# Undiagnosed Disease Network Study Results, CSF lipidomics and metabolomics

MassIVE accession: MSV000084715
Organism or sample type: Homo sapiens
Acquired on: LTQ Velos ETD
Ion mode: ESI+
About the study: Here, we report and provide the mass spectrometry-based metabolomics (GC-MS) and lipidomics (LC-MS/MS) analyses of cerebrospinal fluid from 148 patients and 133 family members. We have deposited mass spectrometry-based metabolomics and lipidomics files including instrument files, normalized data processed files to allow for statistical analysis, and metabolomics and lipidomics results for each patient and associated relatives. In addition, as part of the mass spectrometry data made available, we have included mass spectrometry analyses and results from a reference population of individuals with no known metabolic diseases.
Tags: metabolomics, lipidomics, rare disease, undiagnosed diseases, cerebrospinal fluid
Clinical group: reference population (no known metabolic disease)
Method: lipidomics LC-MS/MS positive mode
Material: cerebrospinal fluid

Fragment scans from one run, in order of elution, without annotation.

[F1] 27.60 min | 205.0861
205.0860 100
164.8111 23

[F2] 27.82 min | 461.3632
289.0837 100
303.0497 77
141.0989 72
155.1161 56
85.0807 37
99.0826 37
307.1905 30
321.2000 28
148.9484 9
443.2539 8
83.0980 7
452.8125 7
113.0894 6
403.0935 5
97.1230 3
401.2234 3
167.0582 3
444.2965 3

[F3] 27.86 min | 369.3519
243.2022 100
369.3482 96
233.2038 70
161.1350 68
287.2790 67
135.0953 59
259.3057 58
203.1836 56
257.2307 53
147.1244 51
189.2391 51
273.2425 45
175.1233 42
215.1465 40
229.2238 36
149.1243 35
219.1985 28
217.1875 26

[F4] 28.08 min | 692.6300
675.6085 100
370.3930 92
371.3705 64
674.7299 45
369.3875 44
309.3742 24
657.4718 12
634.8008 11
632.6449 11
676.7532 8
635.4227 7
671.0154 5
631.8935 5
633.7357 5
659.0558 4
413.2674 4
445.2229 4
561.5485 4

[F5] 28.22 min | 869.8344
582.5516 100
584.5676 38
583.5554 11
95.0855 6
253.2533 5
109.1013 4
585.5695 4
251.2376 4
97.1013 3
123.1172 2
332.3215 2
135.1173 2
121.1013 2
137.1327 2
111.1171 2
233.2274 1
149.1328 1
151.1488 1

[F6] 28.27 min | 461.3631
289.1203 100
141.0966 82
303.1508 81
155.1379 57
99.0890 37
307.1412 35
85.0973 33
321.2439 30
149.0813 14
288.2600 9
443.1700 8
113.1238 7
452.9432 6
403.1607 5
301.9234 3
444.1523 3
300.9275 2
167.0942 2

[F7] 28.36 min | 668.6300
370.3383 100
371.3177 59
369.3063 34
311.2581 12
659.6113 12
651.6082 11
650.6688 11
610.5941 2
379.2508 2
637.4305 2
523.2112 1
421.2864 1
410.8036 1
363.9357 1
649.6227 1
469.2462 1
314.3144 1
313.3564 1

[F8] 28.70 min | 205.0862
205.0863 100
187.1110 24

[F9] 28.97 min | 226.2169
167.1882 100
166.1463 92
141.1365 78
168.1605 44
208.2179 41
184.2296 11
180.2300 8
126.1470 8
185.1017 6
57.9974 4
142.1401 4
136.0918 3
87.0407 3
99.1259 2
94.1186 2
191.1552 2
137.1248 2
151.0714 2

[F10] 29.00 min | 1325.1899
674.7376 100
673.5735 83
1152.1899 76
1295.2607 73
1070.8236 70
1187.2170 65
686.7856 53
1265.3978 52
1267.2117 46
1312.8862 41
1253.1664 37
1273.3580 36
1307.1136 35
1035.8263 33
1297.3876 25
1275.5640 25
1006.0600 21
1180.1185 19

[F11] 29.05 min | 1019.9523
369.3508 100
651.6440 32
737.7484 30
731.7067 15
649.6456 13
689.7393 4
663.7126 4
717.7810 4
743.7064 3
703.7331 3
697.6922 3
369.9929 3
367.4311 3
757.7363 3
363.3023 2
723.8490 2
811.7872 2
637.6180 2

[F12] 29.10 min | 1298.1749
1281.2340 100
1280.1881 62
1250.0188 40
1291.1146 25
1282.0341 22
1268.7427 22
1143.0746 15
1213.7655 14
1064.9622 14
1197.0410 14
1263.7057 13
1042.9021 13
1295.7792 12
938.7814 12
1228.9829 11
1239.0492 10
327.1884 10
1209.6105 8

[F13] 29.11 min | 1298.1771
1279.0193 100
673.5607 64
1248.8735 46
1280.2740 40
1255.9457 36
1281.4794 28
647.5477 26
1239.9995 22
1243.8438 21
1282.3024 18
1237.0402 17
1250.9653 16
1291.2394 16
1111.9879 15
1262.2394 15
674.2851 14
1269.0210 14
1043.5936 12

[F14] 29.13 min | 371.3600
244.1844 100
260.2559 76
259.2484 72
258.2082 68
289.2645 62
162.1397 61
245.2112 61
190.1544 56
288.3076 55
234.2388 55
204.1730 54
274.2597 50
135.1248 50
149.1242 47
136.1091 45
216.1826 45
261.2531 44
161.1881 44

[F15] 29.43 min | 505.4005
496.8080 100
497.4556 48
447.2198 40
487.2684 33
488.3212 32
445.2594 16
421.2182 16
387.2418 15
446.2913 13
320.1274 10
469.2692 9
462.0297 9
423.0638 8
411.2201 8
420.3916 8
174.1372 6
405.3265 6
464.1793 6

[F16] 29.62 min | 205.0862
205.1704 100
205.1271 32
205.0870 16
205.1516 14
205.1936 9
204.1745 8
205.0493 5

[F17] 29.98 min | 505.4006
497.0630 100
487.3364 28
447.1654 27
488.3176 24
445.3449 17
446.1472 10
444.6826 8
420.9760 6
464.2750 6
388.3957 6
469.4011 6
489.2345 5
384.2742 5
253.1288 5
335.1785 5
448.1520 5
420.1297 5
391.2749 5

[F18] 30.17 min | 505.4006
496.8698 100
487.3193 33
488.3602 28
447.1536 28
497.6906 27
445.1314 26
464.1444 11
420.0423 10
421.1479 9
371.1932 8
461.2623 7
387.2180 7
252.9025 6
469.4165 5
320.0112 5
446.2213 5
417.0920 5
463.1701 4

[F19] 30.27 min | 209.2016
191.0106 100
182.2184 76
149.0079 71
167.1284 47
139.0699 45
152.1848 29
124.1313 14
192.2165 14
153.1041 13
166.1555 9
151.1179 4
206.2648 4
168.0868 3
113.0862 2
173.0570 2
110.0802 2
140.1736 2
165.0093 1

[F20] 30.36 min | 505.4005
497.0910 100
488.4252 25
445.2536 22
487.3923 21
447.2546 19
446.4756 11
421.0673 9
464.2206 7
357.2003 7
431.3162 6
469.4502 6
423.1043 6
417.3099 4
387.2407 4
321.0653 4
320.1995 4
385.4207 3
433.4077 3

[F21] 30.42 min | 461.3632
289.0859 100
303.1095 79
141.0995 73
155.1016 55
99.0930 38
307.1906 34
85.0889 29
321.1891 26
403.2529 9
149.0925 9
83.0772 9
443.3276 7
113.0763 6
452.9482 6
401.2587 6
167.0586 3
301.1682 3
444.2810 2

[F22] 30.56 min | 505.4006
497.0351 100
487.3293 27
447.1312 18
445.1849 16
488.4099 13
387.2674 9
417.1414 8
448.1524 7
421.1970 7
469.2404 7
371.0000 6
471.2578 6
423.0483 6
420.3728 5
461.0814 5
289.2445 5
489.2296 5
437.0739 5

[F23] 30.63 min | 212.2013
86.1175 100
152.1267 31
194.2314 21
153.1903 18
170.2199 10
58.0561 9
195.1978 6
122.1045 3
124.1206 3
178.1014 2
150.1219 2
176.1590 2
166.1062 1
70.0525 1
119.0156 1
148.1460 1
171.1624 1
137.1765 1

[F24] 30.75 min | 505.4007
497.0293 100
488.3545 23
487.4174 20
447.2823 14
445.0370 12
446.2296 11
329.2411 9
252.9032 7
469.3611 7
421.0905 7
464.0490 5
389.1963 5
461.2183 4
321.0405 4
442.9665 4
393.0566 4
371.2719 4
345.2429 4

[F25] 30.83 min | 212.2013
86.0902 100
141.1240 54
152.1393 46
100.1306 43
153.1782 27
194.1898 20
154.1990 18
123.1567 17
155.1881 14
170.1858 13
195.2442 9
169.1987 7
58.0494 5
180.2091 4
138.1521 4
166.1328 3
124.1187 3
111.1396 3

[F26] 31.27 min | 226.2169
166.0828 100
86.1075 75
100.1178 70
167.1868 44
141.1128 33
208.2285 25
168.1651 21
123.1279 13
209.0884 12
150.1018 10
184.1054 9
184.9959 4
180.1274 4
154.1734 3
155.1579 3
138.1245 2
135.0216 2
198.1566 2

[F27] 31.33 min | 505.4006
496.7199 100
487.2818 48
445.1565 37
497.3648 35
447.1174 34
488.3329 27
421.1120 18
445.9660 13
469.1687 12
386.9691 10
423.3481 10
461.9217 9
379.1886 8
350.9920 8
252.9706 7
429.3411 6
463.1441 6
390.1932 5

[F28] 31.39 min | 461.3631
289.0678 100
303.0864 85
141.1157 81
155.0868 59
99.1056 48
307.1520 38
85.1062 36
321.2130 25
403.1374 11
83.0806 10
149.0011 10
452.9263 8
443.3073 8
401.1554 5
444.1841 3
329.2229 3
343.1583 2
402.1566 2

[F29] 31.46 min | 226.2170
166.1275 100
86.1059 76
100.1230 76
167.1693 56
141.1516 39
168.1720 24
208.1347 21
123.0960 15
209.0972 8
140.1125 8
150.1430 7
169.0715 7
184.1276 6
165.1924 4
184.9957 4
180.2101 4
194.1331 3
84.1195 2

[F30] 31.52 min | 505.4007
496.9094 100
445.0661 25
487.4494 21
488.3846 17
447.1567 15
420.5105 11
371.0639 8
448.0064 8
446.1075 7
448.9782 7
464.2788 6
365.2390 5
387.0960 5
332.7912 5
295.0171 5
175.0748 5
384.2782 4
443.1058 4

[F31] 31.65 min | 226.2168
166.1091 100
100.0742 90
86.0861 80
141.1514 47
167.1208 45
208.1951 31
123.1041 16
150.1772 12
209.1404 8
185.1145 7
169.2016 7
184.1942 7
155.1796 4
165.1194 4
83.0870 3
124.0433 3
136.0758 2
68.9948 2

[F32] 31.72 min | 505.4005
496.8673 100
487.3025 41
447.0644 26
488.3616 24
497.4963 17
446.1081 14
445.1828 13
420.9799 12
448.1188 9
423.0001 9
329.2212 8
420.0091 7
489.1384 7
387.1294 7
320.1014 6
438.1853 6
317.1526 5
253.0510 5

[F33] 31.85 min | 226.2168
226.2150 100
166.1104 100
86.1003 81
100.1193 74
167.1416 63
141.1207 39
208.2343 30
168.1527 22
209.1784 10
155.1765 9
180.1999 6
185.0448 4
127.0780 4
126.1586 3
152.1783 2
163.1890 2
124.1320 1
181.1307 1

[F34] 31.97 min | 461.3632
289.1007 100
141.0865 77
303.1483 75
155.2008 58
99.0828 37
85.0938 34
307.1597 33
321.1921 26
149.0700 11
403.1307 9
401.1971 8
83.1183 8
113.1357 8
443.2603 7
452.9272 5
301.1668 3
444.2970 3
97.1170 3

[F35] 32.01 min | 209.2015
148.9653 100
191.0175 99
182.1880 91
139.0319 59
167.1198 50
152.1310 40
192.2057 20
100.0890 18
124.1322 14
166.2097 11
138.0565 6
151.1350 5
59.0591 5
206.2455 4
163.0328 4
125.1647 3
117.0530 3
168.0160 3

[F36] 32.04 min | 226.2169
86.1108 100
166.0829 92
100.0910 86
141.1138 48
208.0885 30
168.2152 23
209.1421 17
123.1615 16
127.1246 10
150.1961 9
169.1631 9
185.0956 5
155.1736 5
136.1683 4
137.1510 3
152.1310 3
126.1452 2
192.1995 2

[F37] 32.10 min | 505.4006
496.8476 100
487.3918 58
447.2675 42
445.2259 31
497.4934 25
488.3654 23
446.3703 12
370.7242 12
419.8208 8
387.1687 7
241.2909 6
353.1379 6
377.1807 6
355.1519 6
253.1717 5
255.1389 5
421.2795 5
438.0170 5

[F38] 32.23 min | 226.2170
166.0806 100
100.1253 80
86.1161 80
167.1664 55
141.1222 45
208.2572 28
209.2224 10
150.1445 8
184.9883 5
184.1950 5
154.1411 4
180.1371 4
99.1385 2
144.1449 2
108.0738 2
128.1185 2
170.1152 2
138.1689 2

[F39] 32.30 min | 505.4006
496.8377 100
497.5411 47
445.2419 37
447.2923 32
487.2667 29
488.3734 22
420.3755 13
421.1679 13
461.2528 7
389.2588 6
331.0174 6
448.1941 6
391.2694 5
431.3024 5
437.1579 5
477.4372 5
387.0084 5
469.2937 4

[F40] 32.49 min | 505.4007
496.8700 100
487.2802 48
488.2336 35
497.4875 34
447.2889 30
420.9427 20
445.2973 20
446.3109 12
252.9758 12
404.9136 10
464.1206 8
379.0855 8
448.2938 8
421.6917 8
387.0667 7
355.2462 6
269.3031 6
284.8086 6

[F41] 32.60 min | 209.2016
191.0540 100
148.9678 83
182.1921 70
167.0172 45
139.1552 36
152.1844 34
192.1684 24
206.1242 7
163.0931 7
173.1559 3
111.1324 2
168.0463 2
121.0665 2
165.1982 2
181.2175 2
127.0747 1

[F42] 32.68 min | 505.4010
496.8725 100
445.1874 34
447.2700 33
497.5069 33
421.0015 26
487.4058 26
488.3128 20
446.3424 18
253.0327 12
389.1137 11
461.0443 10
448.1176 10
309.0313 9
470.5030 9
429.4754 9
387.1419 9
431.3708 8
433.2801 8

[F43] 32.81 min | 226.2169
166.1008 100
167.1716 60
208.1669 23
123.1047 18
150.1049 14
209.2386 6
128.0757 5
155.1749 5
194.1807 3
185.0934 3
99.1213 2
58.0764 2
192.2399 2
151.1918 2
164.2016 2
170.0726 2
198.1741 2
143.0622 2

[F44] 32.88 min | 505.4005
497.0746 100
487.3684 22
445.1544 20
488.4432 18
447.2343 12
420.2383 11
431.3430 11
362.8394 8
446.3949 6
387.2659 6
469.2316 6
421.2536 6
356.1263 5
409.3877 5
329.2851 4
423.2206 4
414.8071 4
470.2244 4

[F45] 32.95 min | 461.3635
289.0693 100
303.1133 89
141.1271 82
155.0636 58
307.1563 41
99.0454 39
85.0688 37
321.1604 32
149.0494 10
403.1885 10
401.2203 8
443.3075 8
113.1089 7
83.1103 6
452.9471 5
166.9926 3
444.3022 3
376.6578 2

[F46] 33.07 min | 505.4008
496.7401 100
497.4117 37
447.0467 30
487.3028 27
445.1074 20
447.9857 14
421.0776 13
469.2562 12
445.9061 10
322.8899 9
405.3449 7
390.0872 7
362.3382 7
431.1660 7
488.3044 7
347.2074 6
329.2208 6
463.3142 6

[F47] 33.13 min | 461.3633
289.1824 100
303.0948 81
141.1583 75
155.0861 59
99.1044 41
307.1799 36
85.0889 36
321.2466 25
403.1486 12
401.1486 9
443.4038 8
83.0740 8
148.9674 8
452.9160 8
301.1847 4
329.1853 3
444.3311 3
375.7648 2

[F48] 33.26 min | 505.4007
497.0642 100
487.3574 19
488.3015 16
447.0791 15
420.1029 12
445.9683 11
444.9594 11
420.9420 9
464.2986 7
447.8326 5
422.8254 5
377.3130 5
461.3790 4
389.2575 4
469.1624 4
404.9244 4
317.1217 3
229.8011 3

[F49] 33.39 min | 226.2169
226.2206 100
166.1178 93
100.1052 70
167.1615 59
141.0821 49
208.1552 24
168.2000 19
123.1423 14
140.1689 8
154.1466 7
169.1982 6
180.1484 3
155.1984 3
185.0595 3
198.1634 2
128.1501 2
163.0515 2
99.0969 1

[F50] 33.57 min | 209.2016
191.1166 100
148.9854 84
167.1080 50
139.1028 49
152.1527 48
153.1975 15
166.1883 11
167.9161 6
206.1612 6
151.1748 4
140.1426 4
126.1195 2
126.9931 2
135.0874 2
113.1427 2
149.9353 2
55.0091 2
99.0430 2

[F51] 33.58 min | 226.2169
166.1009 100
167.1391 56
141.1374 42
208.2162 26
123.1440 21
150.1988 11
140.1802 10
209.2190 7
126.1334 5
185.0711 4
155.1988 4
180.1515 4
127.1574 4
98.8604 3
136.1612 2
181.1234 1
197.1450 1
152.0013 1

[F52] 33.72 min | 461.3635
289.1280 100
303.0914 97
141.1036 92
155.1474 70
99.1281 51
85.1125 43
307.1528 38
321.1858 32
149.0291 12
443.2682 10
403.2858 9
452.8664 7
113.1472 7
401.2861 6
167.0521 4
287.0316 3
301.1310 3
444.3347 3

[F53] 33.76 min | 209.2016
149.0434 100
191.0936 99
182.1598 75
139.1825 52
167.0885 48
192.1642 21
153.0996 17
124.0449 14
206.1539 9
166.1802 7
168.0249 3
181.1534 3
110.1436 3
140.1564 3
117.1142 3
126.1390 2
121.0744 2
173.1987 2

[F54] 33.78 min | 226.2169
166.1129 100
226.2165 92
86.1014 80
100.1211 75
167.1762 46
141.1309 43
208.1859 29
123.0998 16
184.2010 9
169.1625 9
209.2464 7
185.0063 6
155.1999 6
165.1774 5
180.1887 5
127.0990 3
192.2196 2
151.9507 2

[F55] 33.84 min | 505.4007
505.4073 100
497.1144 88
487.3308 35
445.1911 27
447.1493 16
387.0266 12
420.9820 10
488.4081 9
446.0201 9
448.2322 7
355.0458 6
417.2399 5
420.1080 5
329.1853 5
356.0584 5
462.0604 4
497.8439 4
470.2364 4

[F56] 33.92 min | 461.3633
289.1104 100
303.0688 92
141.0908 82
155.1273 58
99.0769 40
307.1585 39
85.0720 35
321.2046 34
403.1544 12
83.1164 11
443.1954 11
148.9725 10
113.0793 9
401.0855 8
452.8712 6
377.0925 3
444.2772 3
402.1135 3

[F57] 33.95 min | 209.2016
191.0747 100
148.9956 78
182.1771 76
167.1473 41
139.1072 37
192.1700 20
124.1412 16
166.1405 14
153.1775 14
181.1431 3
138.0107 3
139.9602 2
69.0886 2
117.1039 2
113.1238 2
168.8365 1
135.1361 1
151.0592 1

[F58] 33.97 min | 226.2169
166.0713 100
86.1224 81
167.2021 59
141.1524 37
208.2454 20
150.1852 12
184.1757 9
140.1343 9
209.1838 8
127.1020 4
121.8372 3
192.0825 3
58.0188 2
185.0385 2
151.1667 2
128.0845 2
190.1539 2
152.1782 2
